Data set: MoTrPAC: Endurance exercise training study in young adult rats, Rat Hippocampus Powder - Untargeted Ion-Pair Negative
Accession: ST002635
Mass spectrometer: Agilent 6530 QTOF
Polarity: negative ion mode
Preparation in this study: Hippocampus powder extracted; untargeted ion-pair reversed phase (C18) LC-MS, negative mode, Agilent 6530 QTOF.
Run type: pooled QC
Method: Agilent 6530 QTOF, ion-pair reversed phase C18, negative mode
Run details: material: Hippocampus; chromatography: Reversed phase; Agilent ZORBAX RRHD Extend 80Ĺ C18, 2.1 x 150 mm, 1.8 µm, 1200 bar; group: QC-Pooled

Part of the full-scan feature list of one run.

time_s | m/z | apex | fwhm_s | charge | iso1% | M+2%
600 | 769.991 | 2.5e3 | 6 | 1 | 35 | -
600 | 980.931 | 1.3e3 | 6 | - | - | -
600 | 795.061 | 1.0e3 | 6 | - | - | -
600 | 1156.019 | 1.0e3 | 12 | - | - | -
601 | 405.029 | 2.5e3 | 5 | - | - | -
601 | 662.014 | 2.4e3 | 6 | - | - | -
601 | 665.069 | 1.4e3 | 8 | - | - | -
601 | 673.968 | 1.1e3 | 8 | - | - | -
602 | 1032.138 | 1.1e3 | 10 | - | - | -
603 | 989.065 | 1.8e3 | 9 | 1 | 51 | -
603 | 754.060 | 1.1e3 | 7 | - | - | -
604 | 627.089 | 1.1e3 | 7 | - | - | -
605 | 626.085 | 1.5e3 | 5 | - | - | -
605 | 532.980 | 1.3e3 | 6 | - | - | -
605 | 562.034 | 1.3e3 | 9 | - | - | -
605 | 902.035 | 1.0e3 | 13 | - | - | -
605 | 493.106 | 9.6e2 | 6 | - | - | -
606 | 938.193 | 2.3e3 | 7 | 1 | 53 | -
606 | 657.053 | 1.5e3 | 6 | - | - | -
606 | 680.119 | 1.1e3 | 5 | - | - | -
606 | 674.082 | 9.5e2 | 9 | - | - | -
607 | 647.010 | 9.6e2 | 5 | - | - | -
607 | 681.123 | 9.1e2 | 9 | - | - | -
609 | 458.086 | 1.4e3 | 4 | - | - | -
610 | 61.989 | 2.7e3 | 22 | - | - | -
610 | 776.096 | 1.4e3 | 8 | 1 | 40 | -
610 | 1149.976 | 1.0e3 | 6 | 1 | 48 | -
610 | 880.049 | 9.9e2 | 6 | - | - | -
610 | 798.082 | 9.7e2 | 5 | - | - | -
611 | 1018.980 | 4.0e3 | 5 | 1 | 22 | 14
611 | 338.989 | 2.3e3 | 8 | - | - | -
611 | 744.131 | 1.6e3 | 10 | - | - | -
611 | 572.203 | 1.1e3 | 6 | - | - | -
611 | 934.175 | 9.6e2 | 5 | - | - | -
612 | 722.947 | 3.3e3 | 6 | 1 | 23 | -
612 | 1062.943 | 2.9e3 | 6 | - | - | -
612 | 1084.924 | 2.2e3 | 5 | - | - | -
612 | 766.106 | 1.9e3 | 6 | - | - | -
612 | 744.931 | 1.7e3 | 6 | - | - | -
612 | 746.178 | 1.3e3 | 7 | 1 | 64 | -
612 | 912.199 | 1.2e3 | 6 | 1 | 50 | -
612 | 1106.015 | 1.2e3 | 6 | - | - | -
612 | 1106.907 | 1.1e3 | 6 | - | - | -
613 | 586.096 | 1.5e3 | 6 | - | - | -
613 | 845.986 | 1.4e3 | 8 | - | - | -
614 | 404.132 | 2.2e3 | 7 | - | - | -
614 | 1102.164 | 1.4e3 | 8 | 1 | 65 | -
614 | 867.967 | 1.2e3 | 7 | - | - | -
614 | 1080.184 | 1.1e3 | 13 | - | - | -
614 | 1052.135 | 9.2e2 | 5 | - | - | -
615 | 762.169 | 3.9e3 | 8 | 1 | 34 | 22
615 | 784.064 | 2.4e3 | 6 | 1 | 40 | -
615 | 806.047 | 2.1e3 | 6 | - | - | -
615 | 711.139 | 1.6e3 | 4 | - | - | -
615 | 565.148 | 1.1e3 | 5 | - | - | -
616 | 661.073 | 2.3e3 | 7 | - | - | -
616 | 845.178 | 1.1e3 | 5 | 1 | 50 | -
616 | 828.026 | 1.1e3 | 5 | - | - | -
616 | 1040.048 | 1.0e3 | 13 | - | - | -
616 | 634.150 | 9.3e2 | 8 | - | - | -
616 | 466.052 | 9.1e2 | 5 | - | - | -
617 | 444.069 | 2.8e3 | 7 | - | - | -
617 | 582.118 | 2.4e3 | 6 | 1 | 28 | -
617 | 849.115 | 2.3e3 | 6 | - | - | -
617 | 768.216 | 2.0e3 | 8 | 1 | 49 | -
617 | 871.099 | 1.8e3 | 6 | - | - | -
617 | 662.077 | 1.6e3 | 5 | - | - | -
617 | 789.186 | 1.5e3 | 6 | - | - | -
617 | 867.165 | 1.4e3 | 5 | - | - | -
617 | 893.080 | 1.2e3 | 4 | - | - | -
617 | 772.158 | 9.1e2 | 7 | - | - | -
618 | 612.149 | 2.0e3 | 17 | - | - | -
618 | 801.153 | 1.5e3 | 8 | - | - | -
618 | 787.165 | 1.2e3 | 5 | - | - | -
618 | 527.969 | 1.1e3 | 13 | - | - | -
618 | 59.015 | 1.1e3 | 14 | - | - | -
618 | 719.166 | 9.6e2 | 11 | - | - | -
618 | 702.162 | 9.1e2 | 11 | - | - | -
619 | 768.131 | 3.1e3 | 6 | 1 | 30 | 58
619 | 909.377 | 2.1e3 | 7 | 1 | 59 | -
619 | 729.170 | 2.0e3 | 11 | 1 | 48 | -
619 | 803.171 | 1.4e3 | 5 | - | - | -
619 | 718.148 | 1.2e3 | 9 | - | - | -
619 | 671.156 | 9.4e2 | 4 | - | - | -
620 | 732.165 | 3.3e3 | 7 | - | - | -
620 | 669.151 | 3.1e3 | 7 | - | - | -
620 | 785.161 | 2.8e3 | 8 | - | - | -
620 | 733.091 | 1.3e3 | 5 | - | - | -
620 | 734.094 | 1.3e3 | 7 | - | - | -
620 | 766.116 | 1.1e3 | 8 | - | - | -
620 | 759.178 | 1.0e3 | 9 | - | - | -
620 | 755.146 | 9.8e2 | 5 | - | - | -
621 | 712.115 | 4.3e3 | 6 | 1 | 56 | 33
621 | 748.159 | 2.8e3 | 5 | - | - | -
621 | 507.123 | 1.8e3 | 7 | - | - | -
621 | 705.152 | 1.8e3 | 7 | - | - | -
621 | 811.224 | 1.6e3 | 10 | - | - | -
621 | 734.168 | 1.4e3 | 6 | 1 | 70 | -
621 | 844.188 | 1.1e3 | 8 | - | - | -
621 | 717.089 | 1.0e3 | 8 | - | - | -
